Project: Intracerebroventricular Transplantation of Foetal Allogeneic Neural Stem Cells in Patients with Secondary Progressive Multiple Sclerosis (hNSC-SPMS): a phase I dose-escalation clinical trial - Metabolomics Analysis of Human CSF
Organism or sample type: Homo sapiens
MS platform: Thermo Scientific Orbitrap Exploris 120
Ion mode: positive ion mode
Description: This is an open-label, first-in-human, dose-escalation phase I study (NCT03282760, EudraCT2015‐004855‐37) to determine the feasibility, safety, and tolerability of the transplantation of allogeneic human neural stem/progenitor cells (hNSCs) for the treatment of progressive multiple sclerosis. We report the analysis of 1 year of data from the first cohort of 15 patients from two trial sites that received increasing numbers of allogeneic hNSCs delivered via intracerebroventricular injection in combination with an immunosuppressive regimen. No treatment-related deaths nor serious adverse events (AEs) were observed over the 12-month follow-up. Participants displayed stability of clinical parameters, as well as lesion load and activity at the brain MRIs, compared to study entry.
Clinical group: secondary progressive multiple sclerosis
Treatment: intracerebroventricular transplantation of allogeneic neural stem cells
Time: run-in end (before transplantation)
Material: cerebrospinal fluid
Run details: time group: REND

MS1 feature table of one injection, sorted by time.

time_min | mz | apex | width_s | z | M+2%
2.33 | 257.0995 | 3.9e4 | 1 | - | -
2.33 | 359.0285 | 3.7e4 | 5 | - | -
2.34 | 644.1901 | 4.5e5 | 3 | 1 | 30
2.34 | 595.1373 | 1.9e5 | 3 | 1 | 33
2.34 | 407.1830 | 4.4e5 | 1 | 1 | -
2.34 | 649.1456 | 1.8e5 | 3 | 1 | 33
2.34 | 381.2612 | 8.4e4 | 2 | - | -
2.34 | 393.2613 | 8.0e4 | 5 | - | -
2.34 | 159.9691 | 6.9e4 | 2 | - | -
2.34 | 555.0795 | 6.6e4 | 2 | - | -
2.34 | 491.0851 | 6.4e4 | 1 | - | -
2.34 | 361.5581 | 6.2e4 | 3 | - | -
2.34 | 649.1250 | 5.8e4 | 2 | - | -
2.34 | 382.5716 | 4.1e4 | 2 | 2 | -
2.34 | 397.3327 | 3.9e4 | 6 | - | -
2.34 | 449.1639 | 3.5e5 | 1 | - | -
2.34 | 717.1330 | 8.5e4 | 3 | 1 | 45
2.34 | 709.0915 | 8.2e4 | 4 | 1 | 43
2.34 | 671.1267 | 5.1e4 | 2 | 1 | 43
2.34 | 653.1249 | 5.0e4 | 3 | 1 | 44
2.34 | 382.0714 | 4.8e4 | 3 | - | -
2.35 | 309.2061 | 1.6e5 | 1 | - | -
2.35 | 263.1278 | 7.5e4 | 1 | - | -
2.35 | 435.1569 | 7.1e4 | 1 | - | -
2.35 | 319.2244 | 6.3e4 | 4 | - | -
2.35 | 716.1938 | 5.2e4 | 4 | 1 | 52
2.35 | 442.2590 | 3.7e5 | 1 | - | -
2.35 | 397.2010 | 2.8e5 | 1 | - | -
2.35 | 332.3313 | 2.2e5 | 4 | 1 | -
2.35 | 440.2433 | 1.1e5 | 1 | - | -
2.35 | 197.1536 | 7.5e4 | 1 | - | -
2.36 | 121.9663 | 3.2e5 | 6 | - | -
2.36 | 314.3418 | 3.0e5 | 6 | 1 | -
2.36 | 431.2979 | 5.7e4 | 2 | - | -
2.36 | 209.1536 | 4.0e5 | 1 | - | -
2.36 | 387.2719 | 1.4e5 | 1 | - | -
2.36 | 926.2490 | 1.3e5 | 3 | 1 | 78
2.36 | 105.9537 | 9.6e4 | 6 | - | -
2.36 | 579.1057 | 8.9e4 | 3 | 1 | 30
2.36 | 939.5963 | 6.2e4 | 3 | 1 | -
2.37 | 145.9855 | 4.1e5 | 6 | - | -
2.37 | 637.1092 | 4.0e5 | 4 | - | -
2.37 | 343.2456 | 3.2e5 | 1 | 1 | -
2.37 | 243.1356 | 1.7e5 | 1 | - | -
2.37 | 352.8976 | 8.5e4 | 8 | - | -
2.37 | 431.3156 | 6.4e4 | 1 | - | -
2.37 | 98.9844 | 6.1e4 | 1 | - | -
2.37 | 792.2468 | 4.9e4 | 5 | 1 | -
2.37 | 267.1720 | 7.4e5 | 1 | 1 | -
2.37 | 289.1540 | 7.0e5 | 1 | 1 | -
2.37 | 249.1850 | 4.4e5 | 1 | 1 | -
2.37 | 299.2194 | 4.4e5 | 1 | 1 | -
2.37 | 211.1094 | 1.1e5 | 1 | - | -
2.37 | 472.9022 | 1.1e5 | 8 | - | -
2.37 | 330.1806 | 1.0e5 | 1 | - | -
2.37 | 101.0712 | 9.4e4 | 1 | - | -
2.37 | 277.2374 | 7.4e4 | 1 | - | -
2.37 | 312.2299 | 5.6e4 | 1 | - | -
2.38 | 795.2041 | 1.4e5 | 3 | 1 | 51
2.38 | 790.2485 | 8.7e4 | 4 | - | -
2.38 | 145.9792 | 7.2e4 | 6 | - | -
2.38 | 235.1693 | 3.7e5 | 1 | - | -
2.38 | 241.1774 | 2.6e5 | 1 | - | -
2.38 | 488.8726 | 7.5e4 | 8 | - | -
2.38 | 577.1059 | 7.3e4 | 2 | 1 | -
2.38 | 343.2243 | 5.0e4 | 1 | - | -
2.38 | 556.8602 | 4.0e4 | 8 | - | -
2.38 | 113.0711 | 4.9e5 | 2 | - | -
2.38 | 124.0871 | 4.3e5 | 2 | - | -
2.38 | 487.0921 | 4.1e5 | 1 | 1 | 26
2.38 | 931.2045 | 4.1e5 | 3 | - | -
2.38 | 932.2053 | 3.9e5 | 3 | 1 | 43
2.38 | 83.0605 | 2.8e5 | 1 | - | -
2.38 | 355.2844 | 2.1e5 | 1 | - | -
2.38 | 745.1543 | 6.3e4 | 2 | 1 | 58
2.38 | 918.1538 | 4.5e4 | 5 | - | -
2.38 | 835.1242 | 4.2e4 | 2 | - | -
2.38 | 647.3927 | 4.1e4 | 2 | - | -
2.38 | 763.1808 | 3.9e4 | 2 | - | -
2.38 | 836.1237 | 3.7e4 | 1 | 1 | -
2.39 | 357.3000 | 3.0e5 | 1 | - | -
2.39 | 639.1061 | 1.4e5 | 2 | - | -
2.39 | 632.1538 | 8.5e4 | 2 | - | -
2.39 | 375.3105 | 6.3e4 | 1 | - | -
2.39 | 339.2896 | 6.2e4 | 1 | - | -
2.39 | 762.1808 | 4.5e4 | 4 | - | -
2.39 | 638.1096 | 2.0e5 | 2 | - | -
2.39 | 335.2194 | 5.6e4 | 3 | - | -
2.39 | 533.2678 | 3.8e4 | 1 | - | -
2.40 | 465.2801 | 1.6e5 | 2 | 1 | -
2.40 | 167.0554 | 7.4e5 | 2 | 1 | 8
2.40 | 417.3452 | 6.2e5 | 1 | 1 | -
2.40 | 294.9390 | 5.1e5 | 7 | - | -
2.40 | 298.0820 | 5.1e5 | 2 | - | -
2.40 | 135.0030 | 4.9e5 | 1 | - | -
2.40 | 365.1360 | 4.3e5 | 1 | 1 | -
2.40 | 149.0449 | 3.9e5 | 2 | - | -
2.40 | 415.0871 | 3.8e5 | 1 | - | -
2.40 | 443.0313 | 3.6e5 | 2 | 1 | 17
2.40 | 270.9778 | 3.3e5 | 1 | - | -
2.40 | 216.9227 | 2.8e5 | 14 | - | -
2.40 | 741.1958 | 2.4e5 | 1 | 1 | 49
2.40 | 433.0757 | 2.4e5 | 1 | 1 | -
2.40 | 281.0509 | 1.8e5 | 2 | - | -
2.40 | 427.0678 | 1.5e5 | 1 | 1 | -
2.40 | 465.0133 | 1.4e5 | 2 | 1 | -
2.40 | 140.0683 | 1.2e5 | 2 | - | -
2.40 | 810.5991 | 1.2e5 | 2 | 1 | -
2.40 | 356.0691 | 1.1e5 | 1 | - | -
2.40 | 547.0700 | 1.1e5 | 1 | - | -
2.40 | 469.0525 | 9.7e4 | 1 | - | -
2.40 | 396.0702 | 9.0e4 | 1 | - | -
2.40 | 375.0948 | 8.8e4 | 1 | - | -
2.40 | 834.5990 | 8.5e4 | 2 | - | -
2.40 | 406.9527 | 6.7e4 | 2 | - | -
2.40 | 80.9479 | 6.2e4 | 1 | - | -
2.40 | 73.0464 | 6.2e4 | 1 | - | -
2.40 | 168.0550 | 6.1e4 | 2 | - | -
2.40 | 683.0440 | 6.1e4 | 1 | 1 | -
2.40 | 780.5518 | 5.9e4 | 2 | - | -
2.40 | 431.1335 | 5.1e4 | 1 | - | -
2.40 | 393.1052 | 5.0e4 | 2 | - | -
2.40 | 474.9402 | 5.0e4 | 7 | - | -
2.40 | 107.9671 | 4.7e4 | 1 | - | -
2.40 | 818.6039 | 4.2e4 | 1 | - | -
2.40 | 268.9621 | 4.1e4 | 1 | - | -
2.40 | 300.0784 | 4.1e4 | 2 | - | -
2.40 | 906.8262 | 4.0e4 | 1 | - | -
2.40 | 150.0445 | 4.0e4 | 2 | - | -
2.40 | 136.0482 | 3.9e4 | 1 | - | -
2.41 | 498.9015 | 4.5e5 | 6 | - | -
2.41 | 406.1385 | 4.3e5 | 2 | 1 | 16
2.41 | 190.0714 | 3.0e5 | 2 | - | -
2.41 | 566.8890 | 2.4e5 | 6 | 1 | -
2.41 | 702.8639 | 1.5e5 | 5 | - | -
2.41 | 634.8765 | 1.3e5 | 5 | - | -
2.41 | 540.8897 | 1.2e5 | 8 | - | -
2.41 | 242.5325 | 7.8e4 | 2 | - | -
2.41 | 313.2349 | 7.2e4 | 2 | - | -
2.41 | 434.1694 | 6.1e4 | 1 | - | -
2.41 | 322.2717 | 6.0e4 | 2 | - | -
2.41 | 338.1090 | 5.1e4 | 1 | - | -
2.41 | 222.0193 | 4.3e4 | 1 | - | -
2.41 | 463.2643 | 3.4e5 | 1 | 1 | -
2.41 | 209.1536 | 9.8e4 | 1 | - | -
2.41 | 420.8852 | 9.4e4 | 8 | - | -
2.41 | 445.2563 | 7.4e4 | 1 | - | -
2.41 | 69.0447 | 7.0e4 | 3 | - | -
2.41 | 735.2141 | 4.5e4 | 1 | - | -
2.42 | 383.2042 | 4.5e5 | 1 | 1 | -
2.42 | 239.0950 | 3.7e5 | 1 | - | -
2.42 | 407.1017 | 3.5e5 | 1 | - | -
2.42 | 373.2949 | 3.2e5 | 1 | 1 | -
2.42 | 390.3216 | 2.9e5 | 2 | 1 | -
2.42 | 221.0844 | 1.9e5 | 1 | - | -
2.42 | 367.2455 | 1.5e5 | 1 | - | -
2.42 | 593.1583 | 9.0e4 | 2 | 1 | -
2.42 | 361.2222 | 7.4e4 | 1 | - | -
2.42 | 912.1974 | 7.3e4 | 2 | 1 | -
2.42 | 667.2266 | 5.4e4 | 1 | - | -
2.42 | 926.2488 | 5.3e4 | 2 | - | -
2.42 | 555.0795 | 4.4e5 | 1 | 1 | 20
2.42 | 628.1951 | 2.6e5 | 2 | 1 | -
2.42 | 509.0740 | 1.9e5 | 1 | 1 | 13
2.42 | 790.2487 | 9.7e4 | 2 | - | -
2.42 | 239.6645 | 9.1e4 | 2 | 2 | -
2.42 | 791.2487 | 7.9e4 | 1 | 1 | 46
2.42 | 577.0615 | 5.5e4 | 1 | - | -
2.42 | 779.2332 | 4.2e4 | 1 | - | -
2.42 | 798.2020 | 3.8e4 | 2 | - | -
2.43 | 478.3218 | 2.1e5 | 4 | - | -
2.43 | 357.3000 | 2.0e5 | 2 | - | -
2.43 | 247.1666 | 1.8e5 | 9 | 1 | -
2.43 | 547.0587 | 1.5e5 | 2 | 1 | -
2.43 | 776.2327 | 1.2e5 | 2 | 1 | -
2.43 | 170.0964 | 7.3e4 | 2 | - | -
2.43 | 507.0664 | 5.5e4 | 1 | - | -
2.43 | 558.1348 | 5.3e5 | 1 | - | -
2.43 | 565.0877 | 4.2e5 | 1 | - | -
2.43 | 567.0615 | 2.9e5 | 1 | - | -
2.43 | 631.0778 | 2.6e5 | 1 | - | -
2.43 | 585.0725 | 2.2e5 | 1 | - | -
2.43 | 653.0595 | 1.5e5 | 1 | - | -
2.43 | 583.0929 | 2.1e5 | 2 | - | -
2.43 | 584.1864 | 9.4e4 | 2 | - | -
2.43 | 845.1140 | 6.4e4 | 1 | - | -
2.43 | 282.2791 | 6.2e4 | 3 | - | -
2.43 | 301.0586 | 6.0e4 | 1 | - | -
2.43 | 105.0425 | 5.0e4 | 2 | - | -
2.43 | 147.9773 | 5.0e4 | 1 | - | -
2.44 | 533.3663 | 5.0e4 | 1 | - | -
2.44 | 109.0226 | 1.5e5 | 3 | - | -
2.44 | 158.0964 | 7.7e4 | 3 | - | -
2.44 | 785.1456 | 4.8e4 | 1 | - | -
2.44 | 82.0482 | 4.7e4 | 3 | - | -
2.45 | 130.5333 | 1.1e5 | 1 | - | -
2.45 | 556.1554 | 4.5e5 | 1 | - | -
2.45 | 370.0567 | 1.5e5 | 4 | - | -
2.45 | 88.1121 | 9.2e4 | 2 | - | -
2.45 | 558.1534 | 8.3e4 | 2 | - | -
2.46 | 843.1438 | 5.4e5 | 4 | - | -
2.46 | 691.1396 | 3.1e5 | 3 | - | -
2.46 | 779.1548 | 1.9e5 | 4 | - | -
2.46 | 673.1719 | 1.7e5 | 2 | - | -
2.46 | 373.0807 | 1.6e5 | 3 | - | -
2.46 | 694.1429 | 1.6e5 | 3 | - | -
2.46 | 326.3783 | 1.4e5 | 4 | - | -
2.46 | 374.0977 | 1.1e5 | 1 | - | -
2.46 | 401.2876 | 5.0e5 | 1 | - | -
2.46 | 465.1279 | 2.1e5 | 3 | - | -
2.46 | 298.0864 | 1.7e5 | 4 | - | -
2.46 | 449.1136 | 1.5e5 | 4 | - | -
2.46 | 341.0182 | 1.3e5 | 3 | - | -
2.46 | 317.0900 | 1.3e5 | 2 | - | -
2.46 | 797.1380 | 1.3e5 | 1 | - | -
2.46 | 249.0584 | 1.1e5 | 4 | - | -
2.47 | 357.2611 | 5.0e5 | 2 | - | -
2.47 | 356.0692 | 4.1e5 | 4 | - | -
2.47 | 729.2299 | 3.6e5 | 5 | 1 | 34
2.47 | 299.0794 | 3.2e5 | 3 | - | -
2.47 | 105.9538 | 1.7e5 | 3 | - | -
2.47 | 261.1308 | 1.4e5 | 4 | - | -
2.47 | 361.0254 | 7.0e4 | 2 | - | -
2.47 | 716.2285 | 2.0e5 | 4 | - | -
2.47 | 727.2103 | 1.4e5 | 2 | - | -
2.47 | 313.2350 | 5.2e5 | 2 | - | -
2.47 | 692.1457 | 5.2e5 | 3 | 1 | -
2.47 | 448.1168 | 4.9e5 | 2 | - | -
2.47 | 844.1445 | 4.3e5 | 4 | 1 | -
2.47 | 357.0670 | 3.2e5 | 3 | - | -
2.47 | 308.0257 | 3.2e5 | 2 | - | -
2.47 | 739.1066 | 2.6e5 | 4 | - | -
2.47 | 300.0613 | 1.8e5 | 2 | - | -
2.47 | 79.0291 | 1.2e5 | 6 | - | -
2.48 | 224.0632 | 7.1e5 | 3 | - | -
2.48 | 687.1851 | 7.1e5 | 3 | 1 | -
2.48 | 315.0931 | 6.5e5 | 3 | - | -
2.48 | 359.0285 | 4.5e5 | 3 | 1 | -
2.48 | 322.0777 | 3.8e5 | 3 | - | -
2.48 | 447.0999 | 3.2e5 | 3 | - | -
2.48 | 80.0370 | 2.1e5 | 6 | - | -
2.48 | 740.1073 | 2.0e5 | 3 | - | -
2.48 | 677.1217 | 1.8e5 | 2 | - | -
2.48 | 765.1287 | 1.2e5 | 3 | - | -
2.48 | 75.0998 | 1.2e5 | 5 | - | -
2.48 | 316.0922 | 9.6e4 | 3 | - | -
2.48 | 124.0871 | 7.4e5 | 2 | - | -
2.48 | 113.0711 | 7.0e5 | 1 | - | -
2.48 | 299.0617 | 6.7e5 | 4 | - | -
2.48 | 248.0589 | 6.6e5 | 4 | - | -
2.48 | 382.0445 | 3.2e5 | 4 | 1 | -
2.48 | 281.0513 | 2.7e5 | 1 | - | -
2.48 | 82.0482 | 7.4e4 | 4 | - | -
2.49 | 226.1590 | 5.0e5 | 1 | - | -
2.50 | 69.0447 | 1.5e5 | 5 | - | -
2.50 | 88.1122 | 9.1e4 | 2 | - | -
2.50 | 213.1418 | 5.3e4 | 5 | - | -
2.51 | 412.0930 | 3.5e5 | 6 | - | -
2.51 | 103.9555 | 3.4e5 | 2 | - | -
2.51 | 102.1279 | 3.2e5 | 5 | - | -
2.51 | 174.1277 | 1.6e5 | 23 | - | -
2.51 | 314.3417 | 7.5e4 | 2 | - | -
2.51 | 283.2631 | 4.4e4 | 2 | - | -
2.51 | 840.1573 | 4.3e4 | 1 | - | -
2.51 | 637.1088 | 4.1e4 | 1 | - | -
2.51 | 98.5122 | 4.0e5 | 6 | - | -
2.51 | 105.9537 | 2.4e5 | 5 | - | -
2.51 | 845.1135 | 1.3e5 | 2 | 1 | 53
2.51 | 141.9587 | 9.1e4 | 4 | - | -
2.51 | 391.1088 | 8.5e4 | 1 | - | -
2.51 | 88.0758 | 7.1e4 | 4 | - | -
2.51 | 812.6166 | 5.2e4 | 1 | - | -
2.51 | 790.2488 | 4.6e4 | 2 | - | -
2.52 | 331.2844 | 1.1e5 | 5 | - | -
2.52 | 474.9402 | 6.9e4 | 4 | - | -
2.52 | 313.2738 | 6.1e4 | 2 | - | -
2.52 | 778.2312 | 5.5e4 | 4 | - | -
2.52 | 796.2049 | 4.4e4 | 2 | - | -
2.52 | 84.0444 | 3.9e4 | 2 | - | -
2.52 | 906.8262 | 7.8e4 | 4 | - | -
2.52 | 100.1123 | 7.7e4 | 4 | - | -
2.52 | 171.1491 | 7.1e4 | 4 | - | -
2.52 | 243.9417 | 3.9e4 | 4 | - | -
2.52 | 403.2327 | 5.3e5 | 5 | 1 | -
2.52 | 711.1296 | 2.6e5 | 2 | 1 | 40
2.52 | 501.1077 | 7.0e4 | 3 | - | -
2.52 | 304.8943 | 6.2e4 | 4 | - | -
2.52 | 706.1745 | 5.5e4 | 1 | - | -
2.52 | 361.2221 | 4.5e4 | 1 | - | -
2.52 | 861.1829 | 4.2e4 | 3 | - | -
2.53 | 87.0918 | 2.2e5 | 1 | - | -
2.53 | 101.0711 | 1.2e5 | 1 | - | -
2.53 | 170.0964 | 1.1e5 | 5 | - | -
2.53 | 354.8948 | 4.9e4 | 2 | - | -
2.53 | 165.1135 | 4.7e4 | 1 | - | -
2.53 | 153.1386 | 3.9e4 | 3 | - | -
2.53 | 80.0495 | 6.0e5 | 6 | - | -
2.53 | 103.9556 | 4.5e5 | 4 | - | -
2.53 | 449.0787 | 1.3e5 | 1 | 1 | -
2.53 | 158.0964 | 8.2e4 | 5 | - | -
2.53 | 744.8524 | 7.5e4 | 4 | - | -
2.53 | 676.8648 | 6.3e4 | 5 | - | -
2.53 | 567.8921 | 5.3e4 | 4 | 1 | -
2.53 | 595.3821 | 4.8e4 | 1 | - | -
2.53 | 472.0606 | 3.8e4 | 3 | - | -
2.54 | 551.3556 | 8.0e4 | 1 | - | -
2.54 | 459.3295 | 5.9e4 | 1 | - | -
2.54 | 919.1524 | 4.1e4 | 2 | 1 | -
2.54 | 633.1506 | 5.9e5 | 4 | 1 | 29
2.54 | 857.1860 | 3.2e5 | 3 | - | -
2.54 | 628.1952 | 2.5e5 | 4 | 1 | 29
2.54 | 859.1847 | 2.1e5 | 3 | 1 | -
2.54 | 782.1890 | 2.0e5 | 8 | 1 | -
2.54 | 838.8387 | 1.8e5 | 9 | - | -
2.54 | 593.1581 | 1.5e5 | 3 | 1 | 35
2.54 | 145.9792 | 1.5e5 | 5 | - | -
2.54 | 621.0778 | 1.0e5 | 2 | 1 | 28
2.54 | 499.9049 | 7.5e4 | 4 | - | -
2.54 | 415.3031 | 4.8e4 | 1 | - | -
2.54 | 490.8697 | 4.7e4 | 3 | - | -
2.54 | 522.1500 | 4.7e4 | 3 | - | -
2.54 | 701.1383 | 4.4e4 | 2 | - | -
2.54 | 248.1699 | 4.4e4 | 4 | - | -
2.54 | 284.9102 | 4.1e4 | 4 | - | -
2.54 | 913.1979 | 4.0e4 | 4 | - | -
2.55 | 123.9645 | 4.7e5 | 5 | - | -
2.55 | 507.3294 | 1.3e5 | 2 | 1 | -
2.55 | 852.2303 | 1.2e5 | 4 | 1 | 51
2.55 | 147.9774 | 7.0e4 | 5 | - | -
2.55 | 521.1185 | 6.1e4 | 2 | - | -
2.55 | 141.1023 | 5.8e4 | 4 | - | -
2.55 | 561.1110 | 6.1e5 | 2 | 1 | 21
2.55 | 303.2530 | 4.0e5 | 1 | - | -
2.55 | 618.1018 | 3.3e5 | 1 | 1 | 36
2.55 | 285.2424 | 3.1e5 | 1 | 1 | -
2.55 | 623.0572 | 3.0e5 | 1 | - | -
2.55 | 691.0447 | 2.1e5 | 1 | 1 | -
2.55 | 463.3033 | 2.0e5 | 2 | 1 | -
2.55 | 933.2038 | 1.3e5 | 3 | 1 | 28
2.55 | 651.1250 | 1.1e5 | 1 | 1 | 51
2.55 | 776.2325 | 1.1e5 | 5 | 1 | -
2.55 | 554.1762 | 1.1e5 | 5 | 1 | 32
2.55 | 437.1936 | 9.3e4 | 2 | - | -
2.55 | 184.9855 | 8.0e4 | 6 | - | -
2.55 | 427.2203 | 5.7e4 | 4 | - | -
2.55 | 926.2489 | 5.4e4 | 2 | 1 | -
2.55 | 917.1528 | 5.0e4 | 3 | - | -
2.55 | 556.1560 | 4.2e4 | 1 | - | -
2.56 | 419.2770 | 2.7e5 | 2 | 1 | -
2.56 | 713.0267 | 1.2e5 | 1 | - | -
2.56 | 645.0393 | 8.2e4 | 1 | - | -
2.56 | 329.1596 | 7.1e4 | 4 | - | -
2.56 | 458.3477 | 3.9e4 | 1 | - | -
2.56 | 375.2506 | 2.4e5 | 1 | - | -
2.56 | 783.1669 | 1.1e5 | 2 | 1 | 47
2.56 | 836.1996 | 4.9e4 | 3 | - | -
2.56 | 373.2949 | 4.4e4 | 2 | - | -
2.56 | 781.1883 | 3.1e5 | 5 | - | -
2.56 | 363.2507 | 2.2e5 | 1 | 1 | -
2.56 | 539.0481 | 2.2e5 | 1 | 1 | -
2.56 | 431.0681 | 1.9e5 | 4 | 1 | 26
2.56 | 560.1317 | 1.5e5 | 6 | - | -
2.56 | 493.0426 | 1.1e5 | 1 | - | -
2.56 | 471.0606 | 9.9e4 | 4 | - | -
2.56 | 693.1178 | 9.7e4 | 2 | - | -
2.56 | 688.1621 | 8.3e4 | 2 | 1 | 54
2.56 | 841.1547 | 8.1e4 | 5 | 1 | 64
2.56 | 694.1179 | 7.0e4 | 2 | 1 | 29
2.56 | 110.5219 | 5.0e4 | 1 | - | -
2.56 | 880.8271 | 3.8e4 | 3 | - | -
2.57 | 638.1093 | 9.3e4 | 1 | - | -
2.57 | 632.1541 | 8.7e4 | 1 | - | -
2.58 | 191.0710 | 1.9e5 | 2 | - | -
2.58 | 712.1287 | 1.7e5 | 3 | - | -
2.58 | 645.0929 | 1.7e5 | 1 | - | -
2.58 | 713.1261 | 1.3e5 | 2 | - | -
2.58 | 359.0284 | 7.6e4 | 2 | - | -
2.58 | 543.0720 | 6.1e5 | 1 | - | -
2.58 | 301.0586 | 3.0e5 | 2 | - | -
2.58 | 177.0398 | 3.0e5 | 2 | - | -
2.58 | 300.0612 | 2.7e5 | 2 | - | -
2.58 | 283.0483 | 1.7e5 | 2 | - | -
2.58 | 147.0643 | 1.4e5 | 2 | - | -
2.58 | 382.0447 | 1.3e5 | 2 | - | -
2.58 | 250.0559 | 1.2e5 | 2 | - | -
2.58 | 121.4030 | 1.1e5 | 1 | - | -
2.58 | 169.0346 | 1.1e5 | 1 | - | -
2.59 | 467.1239 | 7.5e5 | 2 | 1 | -
2.59 | 168.0550 | 5.9e5 | 2 | - | -
2.59 | 426.2182 | 4.4e5 | 17 | - | -
2.59 | 621.0889 | 3.8e5 | 1 | - | -
2.59 | 545.0687 | 3.3e5 | 1 | - | -
2.59 | 150.0444 | 3.0e5 | 2 | - | -
2.59 | 264.0903 | 2.8e5 | 2 | - | -
2.59 | 517.0505 | 2.4e5 | 1 | - | -
2.59 | 174.0401 | 2.2e5 | 2 | - | -
2.59 | 505.1522 | 2.1e5 | 1 | - | -
2.59 | 207.0330 | 2.1e5 | 2 | - | -
2.59 | 338.1090 | 1.9e5 | 2 | - | -
2.59 | 282.0511 | 1.6e5 | 2 | - | -
